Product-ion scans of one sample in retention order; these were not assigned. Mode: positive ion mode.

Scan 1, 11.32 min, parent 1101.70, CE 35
#Product m/z	intensity (%)
339.20	5
485.30	14
486.30	13
504.34	5
536.18	4
607.34	9
632.31	5
647.27	21
648.42	6
665.28	100
666.32	27
745.52	3
834.39	5
859.38	5
891.54	9
892.38	12
1043.44	33
1044.41	6
1083.57	22
1084.56	12

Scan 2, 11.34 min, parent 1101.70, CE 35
#Product m/z	intensity (%)
339.30	7
391.16	4
485.21	16
486.14	12
504.15	4
514.18	3
536.36	4
607.31	10
608.34	3
632.32	5
647.31	22
648.25	8
665.21	100
666.25	37
834.34	7
859.34	4
891.33	5
892.39	17
893.36	3
970.56	4
1043.38	35
1044.44	12
1083.52	25
1084.59	16

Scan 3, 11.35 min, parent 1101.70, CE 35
#Product m/z	intensity (%)
339.14	6
391.36	4
485.26	13
486.24	13
504.40	4
514.40	3
598.31	3
607.32	8
632.22	4
647.27	23
648.34	5
665.28	100
666.25	22
745.29	4
834.28	4
859.52	4
891.50	7
892.35	11
970.45	4
988.49	3
1043.37	36
1044.39	5
1083.58	30
1084.60	11

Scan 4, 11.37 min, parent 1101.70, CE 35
#Product m/z	intensity (%)
339.24	4
485.28	11
486.21	9
504.21	4
514.18	3
536.23	3
598.24	3
607.31	10
632.30	4
647.28	20
648.31	7
665.25	100
666.33	29
834.34	3
891.29	3
892.31	13
893.39	4
1043.36	31
1044.52	8
1083.58	18
1084.66	8

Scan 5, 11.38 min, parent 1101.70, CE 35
#Product m/z	intensity (%)
339.18	5
485.23	11
486.26	8
504.17	4
607.40	7
647.30	20
648.30	6
665.26	100
666.22	23
834.44	3
859.21	3
891.60	4
892.47	13
1043.40	33
1044.57	7
1083.61	22
1084.69	11

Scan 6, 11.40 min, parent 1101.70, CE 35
#Product m/z	intensity (%)
339.16	7
485.23	13
486.25	9
504.21	4
514.28	3
607.30	7
647.29	15
648.36	7
665.23	100
666.22	28
745.20	3
834.30	3
859.22	3
891.63	5
892.43	9
1043.42	26
1044.50	7
1083.64	23
1084.60	10

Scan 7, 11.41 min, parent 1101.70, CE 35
#Product m/z	intensity (%)
339.14	4
391.18	3
485.25	14
486.27	11
504.20	4
536.28	4
607.24	10
632.29	3
647.28	15
648.26	6
665.27	100
666.34	29
745.34	3
834.19	6
859.32	4
891.33	7
892.38	12
988.50	4
1043.42	39
1044.51	10
1083.60	22
1084.64	13

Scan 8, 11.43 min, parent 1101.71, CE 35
#Product m/z	intensity (%)
339.17	5
485.27	17
486.37	7
504.35	4
514.29	4
536.20	4
607.32	10
632.23	4
647.31	22
648.40	7
665.24	100
666.27	26
745.21	4
834.49	5
891.53	6
892.35	11
1043.39	34
1044.39	8
1083.54	23
1084.65	11

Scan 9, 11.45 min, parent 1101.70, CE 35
#Product m/z	intensity (%)
339.13	5
485.34	14
486.27	9
504.21	5
607.25	10
647.28	22
648.36	7
665.29	100
666.28	32
745.49	4
834.36	4
859.43	3
891.30	6
892.39	16
1043.42	37
1044.53	6
1083.58	26
1084.58	11

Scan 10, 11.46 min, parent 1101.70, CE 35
#Product m/z	intensity (%)
339.11	5
485.24	9
486.16	10
504.18	4
536.28	3
607.38	8
632.32	5
647.33	24
648.32	8
665.26	100
666.24	30
745.32	4
834.36	4
859.34	3
892.37	14
1043.36	32
1044.45	8
1083.55	18
1084.55	13

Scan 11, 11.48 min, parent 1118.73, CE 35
#Product m/z	intensity (%)
1043.46	7
1099.40	5
1101.36	100
1102.00	4

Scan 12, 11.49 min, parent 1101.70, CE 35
#Product m/z	intensity (%)
339.26	4
391.23	5
485.26	14
486.19	11
504.17	3
536.29	3
607.28	11
632.42	6
647.28	20
648.30	7
665.25	100
666.30	33
745.27	6
834.26	4
859.24	3
891.35	5
892.39	14
1043.42	36
1044.47	8
1083.59	21
1084.54	11

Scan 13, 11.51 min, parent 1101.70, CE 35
#Product m/z	intensity (%)
339.07	7
391.30	4
485.30	15
486.18	13
504.35	4
536.23	3
607.36	12
632.29	3
647.31	21
648.36	8
665.27	100
666.24	25
745.31	4
834.37	5
859.46	5
891.54	6
892.42	12
1043.39	40
1044.41	10
1083.56	27
1084.64	13

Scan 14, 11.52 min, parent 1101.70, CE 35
#Product m/z	intensity (%)
339.15	5
391.24	4
485.25	11
486.30	10
504.37	8
607.25	8
632.24	6
647.24	24
648.35	9
665.27	100
666.39	27
834.34	6
891.48	3
892.44	12
1043.49	37
1044.55	10
1083.52	18
1084.68	11

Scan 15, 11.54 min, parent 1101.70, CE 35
#Product m/z	intensity (%)
339.30	10
485.39	16
486.29	10
504.21	5
536.22	4
607.19	10
632.22	6
647.25	24
648.35	7
665.28	100
666.33	33
745.26	5
834.33	5
859.41	4
891.56	6
892.42	11
971.45	3
1043.41	30
1044.52	9
1083.57	24
1084.64	17

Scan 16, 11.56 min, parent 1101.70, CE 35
#Product m/z	intensity (%)
339.28	7
391.18	5
485.34	13
486.28	13
504.39	4
536.32	3
607.28	11
608.32	4
632.41	3
647.30	22
648.36	7
665.30	100
666.32	29
745.44	4
834.41	7
859.35	4
891.47	4
892.39	15
893.44	4
1043.42	37
1044.43	8
1083.57	23
1084.60	14

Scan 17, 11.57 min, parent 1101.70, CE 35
#Product m/z	intensity (%)
339.31	4
391.13	3
485.21	8
486.21	10
514.22	5
536.12	5
598.23	3
607.25	8
608.25	3
632.30	5
647.29	22
648.37	7
665.28	100
666.33	33
745.31	3
834.39	6
859.44	5
891.73	6
892.40	13
1043.41	29
1044.56	12
1083.53	21
1084.66	14

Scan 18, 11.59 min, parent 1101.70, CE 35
#Product m/z	intensity (%)
339.23	4
391.30	3
485.23	12
486.19	10
504.27	5
514.16	4
607.33	13
632.45	4
647.34	20
648.47	6
665.26	100
666.24	26
745.33	5
834.32	7
891.64	6
892.45	13
893.48	4
1043.43	34
1044.52	6
1083.64	23
1084.69	11

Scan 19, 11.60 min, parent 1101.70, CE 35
#Product m/z	intensity (%)
339.27	5
391.27	4
485.24	14
486.20	12
504.32	3
536.14	4
598.16	3
607.28	10
632.30	4
647.32	17
648.31	7
665.26	100
666.24	28
745.22	4
833.76	3
859.40	4
891.45	6
892.37	13
1043.44	38
1044.54	9
1083.60	22
1084.54	12

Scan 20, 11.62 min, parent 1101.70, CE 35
#Product m/z	intensity (%)
339.30	6
391.31	3
485.24	11
486.27	8
504.18	4
607.29	7
632.36	4
647.24	17
648.34	7
665.24	100
666.42	24
745.20	4
834.36	5
859.41	4
875.39	3
891.29	3
892.34	16
971.57	3
1043.44	27
1044.31	9
1083.54	24
1084.60	11

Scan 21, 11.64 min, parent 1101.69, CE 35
#Product m/z	intensity (%)
339.25	4
485.30	14
486.29	11
504.20	5
536.26	4
598.36	3
607.23	9
632.32	5
647.22	25
648.31	5
665.25	100
666.35	26
745.35	4
834.46	6
859.43	3
891.35	6
892.39	11
1043.33	38
1044.39	9
1083.57	21
1084.58	11

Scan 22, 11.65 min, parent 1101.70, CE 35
#Product m/z	intensity (%)
339.28	5
485.26	9
486.19	10
504.22	3
598.39	4
607.32	10
632.39	4
647.30	18
648.28	5
665.22	100
666.32	28
745.27	3
859.34	4
891.57	7
892.38	9
1043.40	26
1044.44	8
1083.54	19
1084.66	10

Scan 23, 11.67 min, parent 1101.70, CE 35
#Product m/z	intensity (%)
339.10	5
485.25	15
486.22	10
504.22	4
536.27	5
607.35	7
632.42	7
647.25	17
648.28	10
665.21	100
666.27	27
745.31	3
834.22	5
859.29	5
891.54	7
892.40	11
970.55	3
1043.37	36
1044.46	11
1083.57	21
1084.66	16

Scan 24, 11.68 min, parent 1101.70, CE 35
#Product m/z	intensity (%)
339.17	4
485.24	13
486.18	10
504.23	4
607.21	10
647.22	20
648.39	8
665.25	100
666.35	32
834.39	5
891.26	5
892.31	11
893.40	3
1043.33	32
1044.44	12
1083.55	21
1084.52	14

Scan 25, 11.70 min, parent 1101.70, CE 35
#Product m/z	intensity (%)
339.14	5
485.21	13
486.15	8
514.22	4
598.36	3
607.28	7
632.38	4
647.26	20
648.31	7
665.29	100
666.27	21
745.06	3
859.33	4
891.29	3
892.32	14
1043.38	30
1044.53	7
1083.55	18
1084.56	9

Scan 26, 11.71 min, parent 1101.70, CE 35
#Product m/z	intensity (%)
339.14	6
485.28	14
486.26	10
504.17	5
514.23	4
536.22	3
607.35	8
647.25	26
648.38	6
665.28	100
666.31	24
745.43	5
834.41	5
859.31	5
891.52	5
892.33	11
970.38	3
1043.40	34
1044.53	7
1083.59	20
1084.67	11

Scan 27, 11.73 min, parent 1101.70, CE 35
#Product m/z	intensity (%)
339.18	4
391.28	3
485.28	12
486.37	8
504.15	4
514.37	4
607.36	10
632.33	6
647.32	24
648.29	6
665.31	100
666.27	25
745.31	5
834.36	5
859.34	4
891.46	6
892.35	11
1043.36	34
1044.41	10
1083.57	23
1084.65	13

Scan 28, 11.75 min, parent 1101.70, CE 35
#Product m/z	intensity (%)
339.20	5
485.27	13
486.22	9
504.14	5
607.27	9
608.35	4
632.25	4
647.24	20
648.34	7
665.20	100
666.28	32
833.61	3
834.59	3
891.36	4
892.27	14
988.51	3
1043.41	33
1044.53	10
1083.59	16
1084.68	13

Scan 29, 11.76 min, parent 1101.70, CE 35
#Product m/z	intensity (%)
339.14	4
391.27	4
485.23	12
486.21	12
504.19	4
607.29	10
647.28	24
648.26	7
665.27	100
666.33	32
834.27	4
859.36	4
891.53	5
892.40	12
988.53	3
1043.33	32
1044.44	9
1083.56	20
1084.60	12

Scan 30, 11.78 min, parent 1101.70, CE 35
#Product m/z	intensity (%)
339.21	7
485.25	14
486.27	9
504.38	4
536.23	4
607.26	11
608.30	3
632.31	4
647.23	20
648.44	7
665.24	100
666.38	27
745.52	3
833.68	3
834.36	4
859.42	4
892.29	14
1043.45	36
1044.58	7
1083.51	20
1084.59	13

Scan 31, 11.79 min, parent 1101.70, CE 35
#Product m/z	intensity (%)
485.32	14
486.19	11
504.34	4
598.25	4
607.19	9
632.30	4
647.25	18
648.37	7
665.31	100
666.30	29
745.33	6
834.21	4
891.53	5
892.50	13
1043.40	33
1044.42	9
1083.58	21
1084.69	16

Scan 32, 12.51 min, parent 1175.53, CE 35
#Product m/z	intensity (%)
860.17	8
897.35	4
948.61	6
1053.98	5
1057.77	7
1081.00	3
1081.61	64
1082.69	99
1101.26	100
1102.41	14
1118.79	4
1128.42	5
1133.72	9
1138.78	12
1139.60	34
1140.47	32
1145.33	7
1155.48	21
1156.45	8

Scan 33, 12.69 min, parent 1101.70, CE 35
#Product m/z	intensity (%)
339.21	5
391.13	3
485.31	13
486.27	9
504.32	5
514.26	4
607.24	9
632.31	5
647.26	21
648.29	6
665.28	100
666.35	27
745.37	5
834.41	5
859.48	3
874.22	3
891.36	5
892.35	15
1043.38	32
1044.46	5
1083.49	21
1084.65	13

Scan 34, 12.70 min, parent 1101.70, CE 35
#Product m/z	intensity (%)
339.13	7
485.25	12
486.24	8
504.23	5
598.25	4
607.18	10
632.24	3
647.22	22
648.27	8
665.25	100
666.37	32
745.27	4
834.27	3
859.54	3
891.32	3
892.27	13
893.26	3
988.24	3
1043.34	33
1044.40	11
1083.51	26
1084.66	12

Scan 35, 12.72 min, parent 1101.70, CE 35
#Product m/z	intensity (%)
339.26	6
485.24	13
486.22	8
504.17	3
536.18	4
607.26	10
632.33	7
647.24	26
648.36	6
665.29	100
666.38	29
745.32	5
746.43	4
859.25	4
891.66	5
892.41	12
1043.40	32
1044.54	7
1083.56	20
1084.64	13

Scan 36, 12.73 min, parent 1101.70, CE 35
#Product m/z	intensity (%)
339.14	4
391.21	3
485.21	15
486.32	10
598.36	3
607.22	13
608.15	4
632.41	3
647.28	24
648.26	7
665.27	100
666.35	27
745.25	4
834.29	7
859.33	4
892.34	16
1043.43	37
1044.36	10
1083.50	19
1084.63	11

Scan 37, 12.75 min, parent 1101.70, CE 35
#Product m/z	intensity (%)
485.24	15
486.29	12
504.25	4
536.25	4
607.27	10
632.35	5
647.30	23
648.20	5
665.29	100
666.38	25
745.33	4
834.28	7
859.25	3
891.61	8
892.39	10
988.29	3
1042.85	5
1043.47	35
1044.64	5
1083.51	21
1084.52	11

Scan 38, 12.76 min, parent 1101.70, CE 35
#Product m/z	intensity (%)
339.18	5
485.26	15
486.19	11
504.26	5
514.33	4
607.37	11
632.28	5
647.29	22
648.30	8
665.24	100
666.25	30
745.31	5
834.31	6
859.35	5
891.27	4
892.31	13
893.37	3
1043.43	39
1044.51	9
1083.58	24
1084.73	13

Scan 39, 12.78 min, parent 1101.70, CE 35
#Product m/z	intensity (%)
339.18	6
391.26	3
485.27	13
486.28	11
504.12	4
536.31	4
607.35	9
632.29	4
647.32	22
648.39	6
665.25	100
666.35	26
834.27	6
859.48	4
891.32	7
892.36	15
893.44	3
988.57	3
1043.44	41
1044.52	7
1083.61	23
1084.69	9

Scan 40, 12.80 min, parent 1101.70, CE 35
#Product m/z	intensity (%)
339.26	5
485.26	8
486.22	7
504.34	4
536.24	4
607.28	8
608.18	3
632.27	6
647.22	21
648.25	7
665.28	100
666.29	25
746.38	3
834.37	6
859.46	3
891.86	12
892.49	6
1043.43	31
1044.48	6
1083.53	21
1084.68	9

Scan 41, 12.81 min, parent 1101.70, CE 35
#Product m/z	intensity (%)
339.24	6
391.26	4
485.29	12
486.33	11
504.03	4
514.37	3
536.17	4
607.34	13
632.34	5
647.23	15
648.44	7
665.26	100
666.27	39
834.36	8
859.41	6
891.57	5
892.51	15
988.67	5
1043.36	35
1044.42	11
1083.51	24
1084.57	14

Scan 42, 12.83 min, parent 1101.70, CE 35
#Product m/z	intensity (%)
339.23	9
391.33	3
485.24	14
486.24	10
504.22	3
536.13	4
598.34	4
607.39	10
632.35	6
647.20	22
648.39	11
665.28	100
666.27	32
745.33	5
834.23	4
859.46	5
891.41	5
892.36	18
893.39	5
970.51	4
988.28	3
1043.39	40
1044.43	9
1083.61	18
1084.62	15

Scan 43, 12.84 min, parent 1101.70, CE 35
#Product m/z	intensity (%)
339.21	4
485.16	11
486.22	12
607.33	9
608.35	4
632.35	5
647.26	18
648.39	5
665.26	100
666.36	32
834.33	6
891.47	6
892.36	13
893.40	5
1043.39	36
1044.48	10
1083.54	24
1084.63	8

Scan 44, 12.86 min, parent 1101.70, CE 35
#Product m/z	intensity (%)
339.10	4
485.26	14
486.25	8
504.27	4
536.28	3
607.30	9
632.32	6
647.22	17
648.32	6
665.30	100
666.36	21
745.38	5
834.22	5
859.34	4
891.22	4
892.33	14
988.47	3
1043.43	33
1044.52	5
1083.53	21
1084.61	11

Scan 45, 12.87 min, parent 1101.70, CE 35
#Product m/z	intensity (%)
339.12	8
485.27	11
486.30	7
536.26	3
607.28	9
608.29	4
632.30	4
647.27	17
648.39	7
665.26	100
666.31	32
745.29	4
834.32	5
891.53	6
892.33	16
893.39	4
970.35	3
1043.46	37
1044.54	7
1083.53	21
1084.64	14

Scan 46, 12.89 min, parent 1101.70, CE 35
#Product m/z	intensity (%)
339.17	5
485.20	12
486.18	11
504.30	5
514.15	3
607.42	8
632.36	4
647.27	24
648.29	7
665.23	100
666.31	27
745.27	5
834.49	4
859.40	4
891.35	4
892.40	13
893.38	3
1043.39	30
1044.38	8
1083.57	23
1084.53	11

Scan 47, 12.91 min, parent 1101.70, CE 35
#Product m/z	intensity (%)
339.07	5
485.24	16
486.22	10
504.17	5
514.29	3
536.22	4
598.43	4
607.26	10
647.25	20
648.25	7
665.24	100
666.22	23
834.48	3
859.10	4
891.39	5
892.40	14
970.43	3
1043.42	34
1044.59	8
1083.58	22
1084.71	12

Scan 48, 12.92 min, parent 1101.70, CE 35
#Product m/z	intensity (%)
339.20	4
357.22	4
485.20	12
486.19	10
504.25	4
536.16	4
598.32	3
607.39	7
632.37	4
647.26	21
648.34	5
665.26	100
666.21	26
745.37	4
834.42	5
859.42	4
891.63	5
892.42	12
1043.44	27
1044.40	8
1083.59	18
1084.64	11

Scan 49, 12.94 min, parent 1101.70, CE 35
#Product m/z	intensity (%)
339.13	5
391.23	3
485.25	9
486.23	10
536.19	4
598.31	3
607.36	8
632.29	4
647.28	22
648.40	8
665.25	100
666.19	25
745.34	4
834.30	4
859.42	5
891.48	5
892.35	16
1043.41	37
1044.44	7
1083.54	23
1084.60	12

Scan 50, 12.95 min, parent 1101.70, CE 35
#Product m/z	intensity (%)
339.16	4
485.26	13
486.31	9
504.27	4
536.23	4
607.23	9
632.31	4
647.27	21
648.28	8
665.22	100
666.33	25
745.34	4
834.39	4
891.47	4
892.34	12
1043.40	32
1044.49	11
1083.58	20
1084.60	9

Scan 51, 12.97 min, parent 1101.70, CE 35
#Product m/z	intensity (%)
339.14	4
485.26	11
486.25	9
504.26	4
607.26	10
632.36	5
647.27	19
648.30	5
665.25	100
666.22	27
834.29	4
859.33	3
891.64	7
892.39	10
1043.45	36
1044.46	7
1083.58	24
1084.67	11

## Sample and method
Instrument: LTQ-FT (Thermo Fisher Scientific)
Sample: a blank or control run
Study: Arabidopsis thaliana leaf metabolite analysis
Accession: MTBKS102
